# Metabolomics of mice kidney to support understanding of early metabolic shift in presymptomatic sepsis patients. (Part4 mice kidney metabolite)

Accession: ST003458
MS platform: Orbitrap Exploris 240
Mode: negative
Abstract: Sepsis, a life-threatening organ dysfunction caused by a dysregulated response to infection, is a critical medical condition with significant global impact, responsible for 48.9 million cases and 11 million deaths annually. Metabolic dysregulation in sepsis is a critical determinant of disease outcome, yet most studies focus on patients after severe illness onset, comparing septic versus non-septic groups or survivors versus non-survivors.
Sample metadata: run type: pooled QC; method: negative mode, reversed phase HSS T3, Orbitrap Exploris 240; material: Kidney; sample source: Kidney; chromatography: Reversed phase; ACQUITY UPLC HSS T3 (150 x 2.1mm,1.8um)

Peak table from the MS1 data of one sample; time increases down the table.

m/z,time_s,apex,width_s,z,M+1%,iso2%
128.878,286,1.5e5,25,-,-,-
187.861,286,1.3e5,25,-,-,-
238.858,286,1.1e5,26,-,-,-
185.845,286,1.1e5,25,-,-,-
189.858,286,9.9e4,24,-,-,-
134.865,287,2.7e5,27,-,-,-
240.855,287,7.5e4,19,-,-,-
302.135,287,7.3e4,3,-,-,-
320.065,288,2.6e5,3,-,-,-
301.131,288,2.1e5,3,-,-,-
274.141,288,1.5e5,3,1,12,-
231.099,288,9.1e4,3,-,-,-
129.936,289,1.8e5,15,-,-,-
194.049,289,1.0e5,3,-,-,-
173.926,289,8.4e4,16,-,-,-
461.909,289,8.3e4,3,-,-,-
317.099,289,7.6e4,2,-,-,-
346.162,289,7.0e4,6,-,-,-
286.189,289,1.8e5,4,1,12,-
199.899,289,7.5e4,16,-,-,-
132.868,290,3.4e5,27,-,-,-
336.859,290,2.0e5,26,-,-,-
136.863,290,1.1e5,27,-,-,-
326.830,290,9.9e4,18,-,-,-
248.887,290,8.1e4,25,-,-,-
402.236,290,7.3e4,3,-,-,-
229.874,291,2.2e5,25,-,-,-
172.868,291,1.4e5,25,-,-,-
257.914,291,8.0e4,26,-,-,-
309.109,291,2.2e5,3,-,-,-
415.231,291,1.1e5,3,-,-,-
161.850,291,1.0e5,15,-,-,-
255.822,291,8.5e4,20,-,-,-
219.863,291,8.4e4,14,-,-,-
238.875,291,7.4e4,10,-,-,-
187.874,291,6.5e4,15,-,-,-
303.913,291,6.4e4,15,-,-,-
461.227,292,3.3e5,3,-,-,-
357.251,292,1.2e5,3,-,-,-
277.086,292,9.0e4,4,-,-,-
231.871,292,8.7e4,25,-,-,-
304.151,293,3.0e5,3,-,-,-
258.146,293,9.0e4,3,-,-,-
343.198,293,8.5e4,3,-,-,-
182.897,293,6.5e4,25,-,-,-
219.845,293,2.1e5,22,-,-,-
197.808,293,9.8e4,19,-,-,-
279.944,293,9.8e4,4,-,-,-
376.066,293,9.3e4,3,-,-,-
315.167,293,8.6e4,3,-,-,-
511.793,293,7.9e4,25,-,-,-
289.973,293,6.9e4,4,-,-,-
145.051,293,6.8e4,4,-,-,-
269.915,293,6.6e4,4,-,-,-
129.867,293,6.4e4,15,-,-,-
433.188,294,2.4e5,3,-,-,-
116.929,294,1.4e5,56,-,-,-
211.918,294,1.3e5,16,-,-,-
257.819,294,9.5e4,20,-,-,-
195.811,294,8.1e4,15,-,-,-
133.907,294,7.7e4,15,-,-,-
162.042,295,1.1e5,3,-,-,-
273.073,296,3.6e5,3,-,-,-
265.041,296,1.9e5,2,-,-,-
387.909,296,1.2e5,3,-,-,-
290.063,296,1.1e5,3,-,-,-
389.906,296,1.1e5,2,1,18,32
119.036,296,1.0e5,3,-,-,-
374.939,296,7.3e4,2,-,-,-
274.141,296,6.7e4,3,-,-,-
251.104,297,2.4e5,3,-,-,-
396.189,297,7.1e4,3,-,-,-
302.136,297,6.9e4,3,-,-,-
180.900,298,2.0e5,26,-,-,-
221.842,298,1.4e5,21,-,-,-
180.973,298,1.1e5,38,-,-,-
387.188,298,8.5e4,3,-,-,-
766.385,298,1.6e5,3,-,-,-
167.928,298,6.9e4,17,-,-,-
383.114,300,2.3e5,3,-,-,-
476.093,300,1.4e5,3,-,-,-
382.011,300,1.2e5,3,-,-,-
415.231,300,6.9e4,3,-,-,-
327.986,300,3.8e5,3,-,-,-
338.015,300,2.7e5,3,-,-,-
300.041,300,1.9e5,3,-,-,-
239.903,300,1.7e5,31,-,-,-
291.021,300,1.6e5,3,-,-,-
301.050,300,1.6e5,3,-,-,-
290.013,300,1.5e5,3,-,-,-
326.997,300,1.3e5,3,-,-,-
288.157,300,1.3e5,3,-,-,-
328.994,300,1.0e5,3,-,-,-
317.093,300,8.4e4,3,-,-,-
344.051,300,7.7e4,3,-,-,-
404.006,300,7.4e4,3,-,-,-
414.034,300,6.4e4,3,-,-,-
496.242,301,3.0e5,3,1,25,-
136.910,301,2.1e5,25,-,-,-
138.907,301,8.9e4,25,-,-,-
386.113,301,7.1e4,3,-,-,-
245.097,302,1.5e5,3,-,-,-
318.167,302,7.8e4,3,-,-,-
430.194,302,7.6e4,3,-,-,-
391.938,302,2.9e5,5,-,-,-
393.935,302,1.8e5,5,-,-,-
385.257,302,1.2e5,3,-,-,-
358.047,302,9.7e4,3,-,-,-
348.018,302,9.3e4,3,-,-,-
359.055,302,8.0e4,3,-,-,-
413.004,303,4.1e5,3,1,22,18
571.131,303,3.3e5,2,-,-,-
411.996,303,3.2e5,4,-,-,-
589.073,303,2.0e5,3,-,-,-
135.032,303,1.8e5,3,-,-,-
335.061,303,1.7e5,3,1,16,-
205.035,303,1.4e5,3,-,-,-
431.063,303,1.4e5,3,-,-,-
326.057,303,1.4e5,3,-,-,-
557.137,303,1.2e5,2,-,-,-
598.150,303,1.0e5,2,-,-,-
588.066,303,9.6e4,3,-,-,-
366.998,303,9.3e4,3,-,-,-
157.931,303,8.9e4,4,-,-,-
408.002,303,7.6e4,3,-,-,-
383.043,303,6.7e4,3,-,-,-
191.020,303,6.5e4,4,-,-,-
396.141,303,6.4e4,3,-,-,-
721.150,304,3.7e5,2,-,-,-
896.233,304,3.2e5,3,-,-,-
145.051,304,3.1e5,3,-,-,-
237.092,304,2.2e5,2,-,-,-
302.136,304,7.8e4,2,-,-,-
501.000,304,6.6e4,3,-,-,-
459.996,304,2.6e5,3,1,16,-
484.937,304,1.5e5,3,-,-,-
485.944,304,1.4e5,3,-,-,-
415.231,304,1.2e5,4,-,-,-
449.967,304,1.2e5,3,-,-,-
332.146,304,1.1e5,2,-,-,-
486.933,304,9.4e4,3,-,-,-
487.942,304,9.3e4,3,-,-,-
504.994,304,7.7e4,3,-,-,-
386.139,305,2.4e5,3,-,-,-
272.162,305,2.2e5,3,-,-,-
401.967,305,1.4e5,5,-,-,-
464.227,306,9.5e4,3,-,-,-
267.099,306,2.5e5,3,-,-,-
357.251,306,8.8e4,5,-,-,-
282.084,307,2.5e5,3,-,-,-
311.974,307,1.4e5,3,-,-,-
329.183,307,1.3e5,3,-,-,-
322.003,307,1.2e5,3,-,-,-
372.189,307,8.4e4,4,-,-,-
313.971,307,8.0e4,3,-,-,-
432.124,308,5.1e5,3,1,18,-
327.986,308,3.9e5,3,-,-,-
354.107,308,2.7e5,3,-,-,-
338.015,308,2.2e5,3,-,-,-
330.167,308,1.9e5,3,-,-,-
202.072,308,1.7e5,3,-,-,-
318.131,308,1.6e5,3,-,-,-
332.031,308,1.5e5,3,-,-,-
301.050,308,1.4e5,3,-,-,-
381.126,308,1.4e5,3,-,-,-
326.997,308,1.1e5,3,-,-,-
288.157,308,1.0e5,3,-,-,-
356.104,308,9.0e4,3,-,-,-
328.994,308,7.3e4,3,-,-,-
300.041,308,1.3e5,3,-,-,-
291.021,308,1.2e5,3,-,-,-
428.215,308,1.1e5,3,-,-,-
278.115,309,4.0e5,3,1,14,-
483.221,309,6.7e4,3,-,-,-
531.279,310,1.6e5,3,1,27,-
294.110,310,1.5e5,3,-,-,-
316.151,310,1.1e5,3,-,-,-
203.002,310,7.0e4,3,-,-,-
369.976,310,4.8e5,3,1,15,32
324.978,310,3.6e5,3,-,-,-
380.005,310,2.9e5,3,1,17,6
335.007,310,2.5e5,3,-,-,-
382.953,310,1.1e5,3,-,-,-
318.005,310,1.0e5,3,-,-,-
363.941,310,1.0e5,3,-,-,-
303.070,310,1.0e5,3,-,-,-
326.975,310,9.8e4,3,-,-,-
357.952,310,8.8e4,3,-,-,-
272.125,310,7.7e4,3,-,-,-
480.937,310,6.9e4,3,-,-,-
182.046,311,1.9e5,3,-,-,-
396.001,311,1.4e5,2,-,-,-
343.198,311,1.0e5,3,-,-,-
471.294,311,7.9e4,3,-,-,-
251.104,312,4.7e5,3,1,11,-
485.284,312,2.9e5,3,-,-,-
458.262,312,1.5e5,3,-,-,-
385.972,312,9.9e4,3,-,-,-
375.944,312,8.4e4,3,-,-,-
288.157,312,7.6e4,3,-,-,-
389.204,312,7.0e4,3,-,-,-
373.173,312,1.2e5,3,-,-,-
571.321,312,1.0e5,3,-,-,-
134.865,313,2.4e5,26,-,-,-
553.238,313,1.4e5,3,-,-,-
136.863,313,1.0e5,27,-,-,-
240.855,313,7.2e4,18,-,-,-
308.125,314,2.0e5,3,-,-,-
743.348,314,1.0e5,3,-,-,-
402.113,314,8.4e4,5,-,-,-
484.289,314,8.2e4,3,-,-,-
332.031,314,4.2e5,3,1,14,-
322.002,314,4.1e5,3,-,-,-
311.974,314,4.1e5,3,-,-,-
313.971,314,2.5e5,3,-,-,-
164.836,314,1.8e5,26,-,-,-
323.999,314,1.2e5,3,-,-,-
286.026,314,1.0e5,3,-,-,-
287.034,314,9.5e4,3,-,-,-
486.268,314,8.4e4,3,-,-,-
324.095,314,6.3e4,3,-,-,-
286.973,315,2.7e5,3,-,-,-
276.945,315,2.5e5,3,-,-,-
231.947,315,2.2e5,3,-,-,-
371.071,315,2.0e5,3,-,-,-
267.924,315,1.6e5,3,-,-,-
187.861,315,1.5e5,25,-,-,-
312.921,315,1.3e5,3,-,-,-
241.976,315,1.3e5,3,-,-,-
157.872,315,1.2e5,26,-,-,-
266.916,315,1.2e5,3,-,-,-
269.921,315,1.1e5,3,-,-,-
266.089,315,1.0e5,3,-,-,-
302.893,315,9.8e4,3,-,-,-
304.889,315,9.4e4,3,-,-,-
821.907,315,8.9e4,3,-,-,-
276.031,315,8.3e4,3,-,-,-
278.942,315,7.9e4,3,-,-,-
268.913,315,7.4e4,3,-,-,-
304.026,315,7.2e4,4,-,-,-
558.290,315,7.2e4,3,-,-,-
314.918,315,7.1e4,3,-,-,-
322.950,315,6.8e4,3,-,-,-
233.944,315,6.7e4,3,-,-,-
281.114,316,2.1e5,3,-,-,-
726.348,316,9.3e4,2,-,-,-
125.873,316,5.1e5,19,1,3,72
217.866,316,3.7e5,19,-,-,-
205.840,316,2.2e5,7,-,-,-
219.845,316,2.1e5,18,-,-,-
207.837,316,2.0e5,18,-,-,-
197.902,316,1.6e5,19,-,-,-
163.847,316,9.6e4,7,-,-,-
257.819,316,8.3e4,19,-,-,-
197.808,316,8.2e4,7,-,-,-
161.850,316,8.0e4,7,-,-,-
255.822,316,7.9e4,24,-,-,-
257.914,316,7.6e4,25,-,-,-
195.811,316,6.7e4,7,-,-,-
209.834,316,6.7e4,7,-,-,-
219.863,316,6.4e4,18,-,-,-
173.926,316,6.3e4,26,-,-,-
227.997,317,3.7e5,3,1,9,-
221.947,317,2.5e5,26,-,-,-
137.899,317,2.4e5,19,-,-,-
231.871,317,8.3e4,19,-,-,-
344.183,318,3.1e5,3,-,-,-
239.903,318,1.5e5,26,-,-,-
462.221,318,1.4e5,3,-,-,-
375.968,318,1.1e5,3,-,-,-
385.997,318,8.7e4,3,-,-,-
396.026,318,8.7e4,3,-,-,-
429.210,318,8.6e4,3,-,-,-
331.178,318,7.5e4,3,-,-,-
233.097,318,4.4e5,3,1,8,-
357.961,318,3.1e5,3,-,-,-
321.985,318,2.2e5,3,-,-,-
359.958,318,2.0e5,3,-,-,-
531.222,318,1.6e5,3,-,-,-
332.014,318,1.4e5,3,-,-,-
177.957,318,1.2e5,25,-,-,-
138.907,318,8.1e4,19,-,-,-
323.982,318,7.5e4,3,-,-,-
385.257,318,6.7e4,3,-,-,-
340.005,319,4.6e5,3,-,-,-
342.002,319,2.7e5,3,-,-,-
352.030,319,1.8e5,3,1,19,-
520.176,319,1.7e5,3,-,-,-
341.013,319,1.4e5,3,-,-,-
315.065,319,1.3e5,3,-,-,-
305.036,319,1.3e5,3,-,-,-
343.010,319,1.2e5,3,-,-,-
400.231,319,1.0e5,3,-,-,-
460.995,319,7.3e4,3,-,-,-
359.230,319,7.3e4,3,-,-,-
314.057,319,7.1e4,3,-,-,-
346.162,320,1.3e5,3,-,-,-
397.061,321,2.8e5,3,-,-,-
295.094,321,1.8e5,3,-,-,-
407.933,321,1.4e5,3,-,-,-
233.012,321,1.4e5,3,-,-,-
209.057,321,1.3e5,3,-,-,-
389.168,321,1.1e5,3,-,-,-
427.991,321,9.0e4,3,-,-,-
277.083,321,8.4e4,3,-,-,-
382.993,321,8.1e4,3,-,-,-
409.930,321,7.8e4,3,-,-,-
357.214,321,7.5e4,3,-,-,-
343.210,321,7.1e4,3,-,-,-
417.962,321,7.1e4,3,-,-,-
309.109,321,3.4e5,3,1,15,-
290.118,321,1.6e5,3,-,-,-
202.072,321,1.4e5,3,-,-,-
131.035,321,1.3e5,3,-,-,-
316.151,321,7.8e4,4,-,-,-
468.294,321,6.5e4,3,-,-,-
292.130,322,3.5e5,3,-,-,-
475.243,322,3.5e5,3,1,24,-
438.162,322,9.8e4,3,-,-,-
521.248,322,8.4e4,3,-,-,-
387.225,322,8.0e4,3,-,-,-
533.172,323,4.7e5,3,1,21,-
455.155,323,3.7e5,3,1,15,29
136.910,323,2.1e5,25,-,-,-
482.174,323,2.1e5,3,-,-,-
336.859,323,2.0e5,26,-,-,-
302.066,323,1.9e5,3,-,-,-
419.178,323,1.2e5,3,-,-,-
266.090,323,1.2e5,3,-,-,-
276.981,323,1.1e5,2,-,-,-
330.167,323,7.5e4,3,-,-,-
312.958,323,7.3e4,2,-,-,-
478.161,323,6.9e4,3,-,-,-
287.010,323,6.8e4,3,-,-,-
380.082,323,5.0e5,3,1,14,-
312.095,323,4.5e5,3,-,-,-
390.954,323,2.1e5,3,1,12,66
400.983,323,1.5e5,3,-,-,-
411.012,323,1.1e5,3,-,-,-
459.930,323,1.0e5,3,-,-,-
301.131,323,8.4e4,3,1,21,-
469.959,323,8.0e4,3,-,-,-
236.060,323,8.0e4,3,-,-,-
304.063,323,7.4e4,3,-,-,-
479.987,323,6.5e4,3,-,-,-
292.167,324,4.7e5,3,1,16,-
395.157,324,1.3e5,3,-,-,-
373.221,324,9.8e4,3,-,-,-
845.402,324,6.6e4,3,-,-,-
153.900,324,6.5e4,19,-,-,-
397.061,325,2.1e5,3,-,-,-
280.957,325,7.1e4,3,-,-,-
288.989,326,2.6e5,3,-,-,-
278.960,326,2.0e5,3,-,-,-
389.984,326,1.7e5,3,-,-,-
233.963,326,1.5e5,3,-,-,-
269.940,326,1.4e5,3,-,-,-
221.842,326,1.4e5,19,-,-,-
74.025,326,1.3e5,3,-,-,-
314.937,326,1.2e5,3,-,-,-
400.013,326,1.1e5,3,-,-,-
189.858,326,1.1e5,19,-,-,-
391.981,326,1.0e5,3,-,-,-
243.992,326,1.0e5,3,-,-,-
271.937,326,8.9e4,3,-,-,-
304.908,326,8.9e4,3,-,-,-
410.042,326,8.5e4,3,1,22,-
278.046,326,7.9e4,3,-,-,-
316.934,326,7.9e4,3,-,-,-
268.932,326,7.9e4,3,-,-,-
306.041,326,7.5e4,3,-,-,-
306.905,326,7.3e4,3,-,-,-
324.966,326,6.8e4,3,-,-,-
170.871,327,2.1e5,20,-,-,-
233.097,327,2.0e5,3,-,-,-
389.187,327,1.6e5,3,-,-,-
357.961,327,1.3e5,3,-,-,-
185.845,327,1.2e5,26,-,-,-
238.858,327,1.1e5,19,-,-,-
359.958,327,8.7e4,3,-,-,-
745.374,327,7.7e4,3,-,-,-
321.985,327,6.6e4,3,-,-,-
183.848,327,1.8e5,26,-,-,-
274.141,327,9.8e4,3,-,-,-
388.172,327,8.1e4,3,-,-,-
172.830,327,7.2e4,25,-,-,-
192.993,327,6.6e4,26,-,-,-
279.099,328,4.2e5,3,1,13,-
126.881,328,2.4e5,20,-,-,-
229.874,328,2.2e5,25,-,-,-
155.874,328,1.8e5,26,-,-,-
180.973,328,1.6e5,20,-,-,-
128.878,328,1.5e5,26,-,-,-
172.868,328,1.4e5,20,-,-,-
336.157,328,1.4e5,3,-,-,-
326.830,328,1.0e5,19,-,-,-
549.304,328,9.4e4,3,-,-,-
134.988,328,8.5e4,26,-,-,-
193.877,328,8.0e4,19,-,-,-
167.928,328,7.8e4,19,-,-,-
